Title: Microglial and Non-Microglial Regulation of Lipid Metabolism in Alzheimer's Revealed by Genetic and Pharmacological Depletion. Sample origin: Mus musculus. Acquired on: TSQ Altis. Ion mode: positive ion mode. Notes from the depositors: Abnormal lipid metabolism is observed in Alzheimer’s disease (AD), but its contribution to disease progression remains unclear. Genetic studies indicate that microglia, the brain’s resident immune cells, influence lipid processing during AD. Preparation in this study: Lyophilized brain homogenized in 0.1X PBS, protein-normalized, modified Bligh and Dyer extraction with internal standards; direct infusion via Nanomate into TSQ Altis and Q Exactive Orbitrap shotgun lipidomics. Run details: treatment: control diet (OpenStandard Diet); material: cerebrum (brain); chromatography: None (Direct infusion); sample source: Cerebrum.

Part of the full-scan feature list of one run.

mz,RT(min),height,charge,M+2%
541.2,0.15,1.1e5,-,-
476.2,0.15,1.0e5,-,-
170.0,0.15,8.9e4,-,-
474.2,0.15,6.9e4,-,-
489.2,0.15,6.7e4,-,-
531.3,0.15,6.6e4,-,-
475.1,0.15,6.3e4,-,-
567.0,0.15,5.7e4,-,-
520.2,0.15,5.3e4,-,-
362.2,0.15,4.9e4,-,-
568.3,0.17,1.3e5,-,-
503.2,0.17,1.3e5,1,-
506.2,0.17,1.2e5,-,-
206.0,0.17,1.1e5,-,-
526.3,0.17,1.1e5,-,-
370.2,0.17,1.1e5,-,-
574.3,0.17,1.0e5,-,-
396.1,0.17,9.5e4,-,-
570.3,0.17,8.6e4,-,-
431.0,0.17,8.0e4,-,-
493.4,0.17,6.9e4,-,-
202.1,0.17,6.7e4,-,-
460.2,0.17,5.4e4,-,-
230.1,0.18,2.2e5,-,-
377.2,0.18,2.2e5,-,-
252.1,0.18,1.2e5,-,-
198.1,0.18,1.2e5,-,-
586.1,0.18,7.8e4,-,-
578.3,0.18,7.5e4,-,-
509.4,0.18,5.8e4,-,-
459.3,0.18,5.8e4,-,-
590.9,0.18,5.5e4,-,-
581.2,0.18,4.7e4,-,-
152.0,0.18,4.6e4,-,-
162.0,0.18,3.5e4,-,-
485.6,0.18,2.7e4,-,-
218.0,0.20,2.6e5,-,-
356.2,0.20,1.3e5,-,-
318.1,0.20,1.1e5,-,-
466.2,0.20,1.1e5,-,-
